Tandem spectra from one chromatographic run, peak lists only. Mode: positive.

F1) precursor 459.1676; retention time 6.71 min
116.0611(50)
116.0732(50)
129.0940(50)
158.0920(50)
197.1066(50)
198.1021(50)
256.0887(100)
256.1472(50)
315.1582(50)
331.1062(100)
343.1655(100)
344.1527(50)
361.1565(50)
362.1800(100)
400.1995(50)
441.2254(50)
441.2372(50)
442.1497(50)
442.2088(50)
442.2384(50)

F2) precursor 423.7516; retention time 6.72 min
70.0596(67)
84.0428(33)
84.0776(100)
129.1036(67)
130.0393(33)
130.0505(67)
130.0890(33)
147.1108(67)
148.0548(67)
211.1319(33)
218.1458(33)
226.0553(33)
259.0249(33)
277.0312(33)
277.0570(33)
287.1607(33)
304.1621(33)
390.2044(33)
418.2206(100)
419.2069(33)
419.2328(67)

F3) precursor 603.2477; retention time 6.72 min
61.0110(4)
70.0643(4)
195.0856(4)
326.1084(4)
337.1476(4)
389.1393(4)
457.1794(11)
457.2035(7)
488.0110(4)
504.1731(7)
504.1983(4)
540.0267(4)
603.2462(100)

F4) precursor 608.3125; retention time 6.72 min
104.0452(5)
133.0888(5)
178.0535(5)
195.0915(5)
460.9731(5)
590.3218(11)
591.2747(16)
591.3021(5)
591.3806(5)
603.2427(16)
606.4326(5)
608.3200(100)

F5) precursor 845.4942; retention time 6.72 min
409.1377(2)
458.2346(2)
459.2429(2)
828.4162(2)
845.5067(100)

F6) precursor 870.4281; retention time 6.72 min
845.4822(11)
845.5231(8)
845.5516(4)
867.6656(4)
867.7070(4)
870.4370(100)

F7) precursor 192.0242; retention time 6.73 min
100.0172(100)
104.9993(100)
105.0713(100)

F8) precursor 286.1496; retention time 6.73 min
70.0609(50)
123.0656(50)
154.0581(50)
227.0942(100)
286.1523(50)

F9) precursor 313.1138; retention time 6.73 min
110.0700(100)
134.0748(4)
152.0866(28)
180.0770(4)
232.1021(4)
253.0913(7)
271.0996(4)
295.1020(7)

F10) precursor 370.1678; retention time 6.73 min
84.0777(33)
104.1056(33)
110.0729(67)
124.0872(33)
156.0634(33)
156.0792(100)
170.0034(67)
171.0034(67)

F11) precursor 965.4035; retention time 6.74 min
348.0616(100)
962.8326(100)

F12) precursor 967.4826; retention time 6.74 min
965.3895(10)
965.4462(10)
967.4689(100)

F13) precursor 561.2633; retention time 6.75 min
175.1202(21)
184.0760(100)
299.0232(10)
307.0416(10)
329.0286(10)
387.1271(10)
387.1492(31)
406.0205(10)
407.2162(10)

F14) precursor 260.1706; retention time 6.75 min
70.0656(100)
71.0559(33)
81.0365(67)
86.0945(33)
98.9827(100)
99.0428(33)
104.1084(67)
110.0375(33)
112.0811(33)
125.0077(33)
127.0078(67)
186.0736(33)
198.0865(33)
243.0217(33)

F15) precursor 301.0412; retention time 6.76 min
70.0632(100)
152.0432(100)

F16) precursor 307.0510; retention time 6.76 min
134.0129(100)
161.0174(100)
161.0316(100)
187.0333(100)
187.0525(100)
192.0204(100)

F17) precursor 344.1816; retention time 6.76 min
70.0656(100)
71.0642(33)
89.0599(67)
133.0889(33)
169.1359(67)
245.0984(33)

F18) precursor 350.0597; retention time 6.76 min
70.0679(100)
136.0606(100)
136.0721(100)
213.1194(100)
221.0154(100)
235.1067(100)

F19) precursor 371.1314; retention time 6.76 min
57.0716(50)
116.0642(50)
129.0478(50)
129.0973(50)
136.0639(100)
172.0007(100)
175.1145(100)
195.1055(50)
354.2151(50)
371.1296(50)

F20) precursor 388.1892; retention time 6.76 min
60.0751(3)
70.0679(3)
84.0803(3)
86.0932(3)
86.1024(3)
87.0896(6)
87.1014(3)
89.0612(6)
101.0641(3)
124.9904(3)
129.0542(6)
129.1037(6)
175.1052(3)
184.0721(100)
184.0950(9)
185.0763(33)
197.0989(3)
212.0929(3)
238.0787(3)
255.1162(6)
272.1416(6)

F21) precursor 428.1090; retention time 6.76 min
40.9606(67)
70.0644(33)
136.0524(33)
136.0639(100)
164.9389(33)
164.9497(33)
169.1067(33)
184.0663(33)
211.1464(33)
218.1439(33)
244.0326(33)
348.0588(33)

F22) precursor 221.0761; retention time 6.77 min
111.0807(100)
130.0635(100)

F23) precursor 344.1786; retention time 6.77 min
45.0331(33)
70.0679(67)
89.0546(33)
98.9785(33)
133.0808(33)
165.0454(33)
169.1286(100)
169.1378(33)
212.0990(33)
263.1485(33)
327.0712(33)

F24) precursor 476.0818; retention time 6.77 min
199.9818(50)
299.0133(100)
299.0328(50)
329.0259(100)
329.0616(100)
347.0266(50)

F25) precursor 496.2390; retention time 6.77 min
133.0840(20)
381.1916(20)
399.1913(40)
496.2443(100)

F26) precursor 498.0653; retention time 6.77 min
147.9592(100)
213.0743(100)
229.9640(100)
286.1570(100)
307.0415(100)
329.0080(100)
329.0310(100)
353.0392(100)
498.0678(100)

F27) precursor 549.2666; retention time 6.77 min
70.0668(100)
226.1168(100)
361.2209(100)

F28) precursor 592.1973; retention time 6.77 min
70.0668(25)
409.1068(25)
409.1267(50)
409.1353(100)
488.2412(25)

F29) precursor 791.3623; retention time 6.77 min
409.1154(100)
409.1353(100)

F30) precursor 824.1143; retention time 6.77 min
477.0381(100)
477.0657(100)
596.0447(100)

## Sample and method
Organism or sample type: Homo sapiens
Acquired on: ABI Sciex 6600 TripleTOF
This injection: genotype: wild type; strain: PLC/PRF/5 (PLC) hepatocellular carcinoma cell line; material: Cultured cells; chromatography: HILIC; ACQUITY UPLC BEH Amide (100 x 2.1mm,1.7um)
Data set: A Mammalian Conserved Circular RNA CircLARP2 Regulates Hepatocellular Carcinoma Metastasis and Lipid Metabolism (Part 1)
